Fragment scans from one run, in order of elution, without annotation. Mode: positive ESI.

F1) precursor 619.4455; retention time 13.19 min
m/z        norm. int.
111.1198   28
115.0749   28
121.0991   27
133.0854   100
135.0903   23
141.0894   27
165.0854   29
165.0995   30
169.0168   23
181.0926   29
233.1911   44
277.2166   31
286.2620   23
312.9923   32
315.2097   26
318.2338   32
319.2832   29
320.2535   46
335.1060   27
336.0650   29
337.1947   28
352.2032   38
360.8664   25
368.1983   43
426.3979   23
497.0175   23
524.8552   28
617.3342   26

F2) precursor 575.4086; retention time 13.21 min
m/z        norm. int.
121.0622   3
133.0895   10
161.0540   4
174.1374   3
178.0945   3
221.9977   3
233.1896   8
241.0587   3
260.8613   4
277.2248   10
318.2421   3
318.7816   3
320.2913   3
340.0692   4
343.2073   3
349.2583   3
364.9112   3
367.2202   4
420.7159   3
433.9400   4
447.2480   3
452.3000   3
457.7411   4
462.6827   3
499.3330   3
565.4294   5
573.4510   6
575.4144   100

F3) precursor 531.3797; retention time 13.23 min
m/z        norm. int.
133.0863   81
139.0838   43
139.1344   38
165.0906   92
177.1087   44
204.1436   33
213.8397   34
230.0731   41
233.1886   67
239.9670   41
256.9820   37
259.1052   38
277.1202   34
277.2159   100
282.0255   36
299.9291   55
309.0857   39
317.8848   34
327.3086   37
339.0333   37
351.3551   37
356.7653   40
369.3578   52
398.8562   37
426.9850   42
488.8865   38
529.4006   69
529.4917   34

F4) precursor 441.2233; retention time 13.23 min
m/z        norm. int.
125.0976   30
126.1026   21
139.1136   23
167.1041   29
171.0076   36
179.0748   28
181.0842   100
182.1127   20
183.0953   55
186.9951   23
226.0672   21
235.0976   21
237.0574   20
240.0369   37
251.0611   26
270.0861   20
292.9395   23
301.1516   59
308.1137   20
320.8272   22
329.0988   65
331.1085   68
347.1151   19
352.1959   20
371.1723   34
372.1756   20
439.1893   30
439.2911   23

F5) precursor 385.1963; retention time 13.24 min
m/z        norm. int.
101.0693   45
102.0748   56
112.0796   37
120.0843   100
125.0605   63
136.9281   44
141.1254   37
161.1496   40
188.0442   39
194.0102   35
199.8616   35
212.2381   42
225.1068   42
228.7834   41
236.9582   44
241.1143   35
241.1867   37
247.0153   46
249.1375   37
257.8960   35
273.0862   53
274.0729   40
278.0434   42
297.9156   40
343.1702   51
365.1713   35
368.3691   38
383.2572   39

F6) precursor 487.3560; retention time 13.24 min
m/z        norm. int.
118.9756   3
121.0655   3
126.9936   3
131.0907   3
150.1231   7
151.1288   4
154.9989   2
165.0028   3
198.0168   2
201.1285   3
203.1835   3
210.1067   3
233.1920   4
237.1260   2
256.2636   3
300.0006   3
313.3805   3
336.2932   3
343.2330   3
360.2530   3
375.9210   3
385.0886   4
387.1118   3
389.8770   3
485.0988   3
485.3703   3
485.4017   3
487.3622   100

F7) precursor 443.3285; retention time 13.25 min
m/z        norm. int.
105.0319   7
131.0180   5
133.0811   8
139.1276   6
149.0207   9
149.0410   6
165.0880   6
170.0258   5
171.0033   6
172.0236   6
183.1006   10
189.0146   12
203.1383   5
210.8886   6
226.2525   5
233.2081   6
238.0925   5
244.1414   6
254.0743   5
258.1122   6
259.0505   5
301.1468   5
311.2898   7
313.3454   6
329.1158   6
331.1181   23
332.1211   7
443.3350   100

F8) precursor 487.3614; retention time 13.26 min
m/z        norm. int.
113.0304   2
121.0689   2
149.0343   2
151.1314   1
166.1188   2
171.0019   1
210.1023   2
212.1189   2
223.0577   3
233.2100   2
248.0748   2
248.1062   2
256.2570   2
277.2580   1
280.0322   1
291.9059   2
302.2907   2
316.9975   1
320.8371   1
335.2110   2
343.0307   2
367.4348   2
373.9442   1
402.0167   1
450.4193   1
468.5176   1
485.2474   2
487.3592   100

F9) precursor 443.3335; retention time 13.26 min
m/z        norm. int.
133.0884   2
140.9575   3
149.0154   3
167.1004   2
173.9853   3
181.0016   2
183.0968   12
186.9616   2
189.0189   8
203.1321   3
203.8638   2
203.8971   2
215.0293   3
221.1185   2
225.0443   3
301.1348   4
323.8352   2
331.1180   13
332.1400   3
333.2061   2
339.8337   3
344.0829   3
358.8740   2
366.1527   2
366.4294   3
441.2371   2
441.3397   2
443.3364   100

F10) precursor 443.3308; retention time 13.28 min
m/z        norm. int.
95.0843    1
115.9651   2
139.1122   1
140.1168   2
149.0253   7
165.0894   1
167.1088   3
169.0229   1
183.0989   3
185.1177   2
189.0202   3
205.0159   1
231.9313   1
259.1466   1
261.1363   2
262.1857   1
287.1991   1
291.9650   1
301.0861   1
301.1408   2
311.2926   2
318.1323   1
331.1135   12
332.1138   2
371.1834   1
425.2136   1
441.3570   1
443.3325   100

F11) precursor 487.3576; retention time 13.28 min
m/z        norm. int.
130.9343   2
133.0882   3
175.1042   2
178.1592   4
199.1346   2
213.1014   2
229.1447   2
233.1893   2
242.0429   2
257.2681   2
260.2353   2
277.2359   2
278.9475   2
285.1306   2
288.2007   2
299.9926   2
312.7773   2
324.3261   2
339.3360   2
345.3141   2
359.2287   2
382.2579   2
398.7902   2
429.3117   2
449.4369   2
485.2632   2
485.3776   2
487.3606   100

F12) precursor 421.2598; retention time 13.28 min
m/z        norm. int.
113.1320   12
133.0826   7
143.1068   13
149.0237   100
165.0161   9
167.0319   12
239.1467   9
407.3339   9
419.2716   27

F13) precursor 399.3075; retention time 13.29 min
m/z        norm. int.
104.1131   3
121.0614   6
121.0849   4
125.0983   3
128.0546   4
131.9589   4
150.1104   4
167.1541   4
175.0086   3
183.0004   4
201.8585   3
204.9921   3
211.0721   3
230.1228   3
236.0211   4
258.1474   3
258.9740   3
268.2730   3
269.9024   3
283.2542   6
283.2897   3
311.2898   9
312.3011   5
319.0911   3
331.9095   3
383.3096   3
397.2204   4
399.3074   100

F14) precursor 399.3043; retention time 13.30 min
m/z        norm. int.
97.1025    3
105.0678   2
113.0979   2
119.0856   2
130.0336   3
140.9838   3
146.9776   3
149.0249   3
155.0002   2
164.9701   3
169.0221   2
169.0441   3
188.0186   2
196.0541   2
202.0398   3
234.8360   3
237.1107   3
256.9010   3
283.2617   3
283.2849   3
296.8849   2
308.1677   3
311.3018   7
312.3159   3
340.9004   3
360.2444   3
363.1884   3
399.3081   100

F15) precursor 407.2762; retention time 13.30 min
m/z        norm. int.
111.1226   7
121.0282   4
129.1377   4
149.0215   100
150.0277   9
167.0269   6
168.0331   4
405.2606   33

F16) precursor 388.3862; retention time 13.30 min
m/z        norm. int.
96.0882    9
97.0989    11
109.1050   14
116.0559   10
122.0608   16
125.1293   11
145.0260   9
149.0246   14
174.1275   10
180.9982   10
190.8685   9
205.0320   10
207.0275   18
211.9309   9
225.0789   11
256.2699   11
282.0525   9
296.3291   100
297.3345   12
297.3546   12
338.3984   14
339.3832   20
350.3794   13
368.3856   44
369.4003   15
386.2950   44
386.3117   44
386.3822   27

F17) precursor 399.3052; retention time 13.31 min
m/z        norm. int.
95.0826    2
103.0602   2
121.0651   3
131.9671   2
150.1098   2
150.1371   2
173.0166   2
174.0141   2
177.0011   2
189.0261   2
190.0165   5
212.2371   2
213.0797   2
217.1078   5
237.0937   2
245.0547   2
261.0243   2
283.2692   2
285.0592   3
292.9142   2
295.1666   2
297.3556   2
302.2894   2
310.3052   2
311.2968   4
336.2210   2
392.9655   2
399.3071   100

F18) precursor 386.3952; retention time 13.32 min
m/z        norm. int.
95.0877    48
104.0511   24
109.0998   38
116.0520   25
120.0798   20
128.9843   18
137.0823   19
168.0184   21
168.0424   18
184.0191   18
201.0234   17
201.9409   34
223.0685   18
232.0385   16
246.1196   21
286.8779   24
292.2183   18
294.3153   18
296.3279   60
324.3643   18
325.3720   20
338.3826   41
350.3812   41
351.3760   17
353.2119   17
368.3845   100
368.4286   48
369.3900   18

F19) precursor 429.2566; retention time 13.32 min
m/z        norm. int.
97.0631    31
97.1001    28
102.9544   18
115.9666   21
121.0946   29
133.1082   19
135.1201   18
139.1117   100
185.1169   42
189.0147   20
203.0475   20
203.1262   42
204.0950   20
229.1290   21
250.9482   21
260.8369   19
263.0448   21
273.8045   21
288.1712   19
301.1526   52
309.2726   32
311.2913   46
311.3204   43
312.7803   21
315.0765   24
317.7967   25
427.2043   22
429.2593   29

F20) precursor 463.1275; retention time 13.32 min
m/z        norm. int.
149.0452   18
167.0530   6
207.0305   29
208.0310   7
223.0631   100
224.0637   22
225.0434   59
226.0434   8
227.0391   5
267.0033   10
281.0491   60
282.0497   24
283.0447   13
285.0089   12
286.0049   5
297.0797   11
298.0884   4
299.0622   73
300.0619   23
301.0579   13
355.0699   10

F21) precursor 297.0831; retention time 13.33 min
m/z        norm. int.
95.0849    47
97.0642    15
97.0974    17
102.0907   14
107.0818   16
109.1010   44
111.0814   21
119.0819   19
121.1029   27
149.0226   15
149.0491   15
159.1169   21
169.1188   14
179.1625   21
186.0861   15
210.0919   36
225.0460   22
225.1146   100
248.9920   17
250.9892   14
256.2585   52
257.2609   14
265.0195   24
266.0203   15
266.9953   17
281.0492   18
283.0246   32
284.0230   15

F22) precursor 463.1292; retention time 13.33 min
m/z        norm. int.
149.0435   11
167.0528   4
207.0317   27
208.0328   6
223.0626   100
224.0633   23
225.0433   57
226.0438   9
227.0387   4
267.0015   11
281.0503   67
282.0505   19
283.0474   10
285.0081   10
297.0816   9
299.0602   72
300.0645   18
301.0578   10
355.0716   7
356.0700   5

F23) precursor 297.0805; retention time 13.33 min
m/z        norm. int.
95.0836    88
97.0695    17
100.0738   19
105.0693   40
107.0849   19
109.0997   21
119.0829   16
121.0996   19
125.0953   16
133.0112   17
133.1004   20
155.1039   17
161.1259   27
169.1248   29
195.8824   17
197.1176   19
207.0306   30
225.0356   29
225.0778   17
225.1148   39
248.9845   32
256.2626   100
257.2716   22
265.0210   55
266.0244   20
266.9975   54
267.0456   24
283.0294   30

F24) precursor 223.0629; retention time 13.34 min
m/z        norm. int.
95.9723    17
96.9369    89
97.9679    100
98.9610    30
99.9333    16
108.9609   17
109.9662   28
113.9635   33
114.9491   31
115.9639   24
116.9710   62
117.9858   21
124.9420   22
126.9641   61
127.9736   28
135.0435   35
140.9617   26
153.9610   18
190.9987   75
192.0080   21
194.9875   16
195.0087   16
207.0306   77
208.0336   25
209.0146   66
209.0424   21
210.0129   20
211.0077   18

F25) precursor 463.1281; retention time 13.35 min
m/z        norm. int.
149.0456   9
167.0550   6
207.0316   30
208.0319   8
209.0267   5
223.0627   100
224.0639   26
225.0416   58
226.0420   14
227.0396   4
266.9993   10
281.0505   66
282.0504   17
283.0471   11
285.0099   11
297.0836   8
299.0602   82
300.0624   20
301.0600   6
355.0695   8
356.0697   5

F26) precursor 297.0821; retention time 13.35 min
m/z        norm. int.
95.0845    66
99.0826    19
102.0940   18
107.0845   54
109.1010   31
115.0505   14
117.9784   22
119.0863   17
123.1171   16
135.1163   26
149.1308   29
168.1782   16
169.1255   15
169.1689   15
183.1433   14
210.1004   18
225.0438   41
225.8870   14
230.9328   17
248.9862   35
256.2633   100
257.2674   40
265.0211   15
266.0209   26
267.0047   33
275.0781   15
281.0526   16
283.0248   27

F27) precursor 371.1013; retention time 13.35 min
m/z        norm. int.
95.0874    18
128.9487   17
129.1449   16
132.1045   18
149.0491   26
151.0136   20
161.1446   17
169.0404   22
188.0225   24
220.8768   17
231.1744   18
245.1892   18
257.9981   17
266.0290   16
266.9980   52
268.9738   19
281.0460   44
283.0281   23
283.2727   18
285.0127   40
287.0096   24
299.0530   25
324.3261   100
324.3676   18
325.3355   43
333.1743   28
345.2086   16
353.2941   18

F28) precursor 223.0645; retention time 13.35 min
m/z        norm. int.
96.9370    36
96.9709    18
97.9414    38
97.9676    100
98.9622    24
99.9370    26
99.9660    16
114.9464   73
116.9705   47
126.9380   21
126.9676   71
127.9753   32
129.0721   18
131.9693   25
132.9592   25
137.9652   18
139.9886   18
140.9750   27
149.0923   18
151.0246   29
155.9709   27
168.8725   17
180.9821   29
191.0039   42
192.0059   28
196.9747   16
207.0340   30
209.0099   30

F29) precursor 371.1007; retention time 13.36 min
m/z        norm. int.
97.0620    19
106.0812   15
109.0595   14
144.9776   17
149.0416   13
168.9578   13
169.0477   16
175.1501   17
179.0127   12
199.0024   16
218.8625   13
227.1594   13
266.9856   24
268.2559   15
281.0484   22
282.0446   19
283.2586   18
285.0229   38
291.8288   15
299.0585   18
308.2898   20
318.6823   12
324.3277   100
325.3194   17
343.1420   15
368.4232   23
369.3215   14
369.3825   13

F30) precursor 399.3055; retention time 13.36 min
m/z        norm. int.
105.0512   3
133.0860   4
139.0049   3
141.0958   3
144.0824   3
154.1191   3
160.0043   3
161.1338   4
170.0056   5
174.0736   3
184.0045   3
184.9895   5
188.0193   7
189.0208   9
190.9954   3
191.0114   3
232.0459   3
247.8553   3
273.9161   3
276.8478   3
283.2507   3
283.2724   3
309.2708   3
311.2968   11
328.0955   3
329.2665   5
358.3542   3
399.3058   100

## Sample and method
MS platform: compact
Sample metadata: method: LC-MS/MS, Bruker compact; run type: blank
Data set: 20200304 WT laeA P.solitum extracts
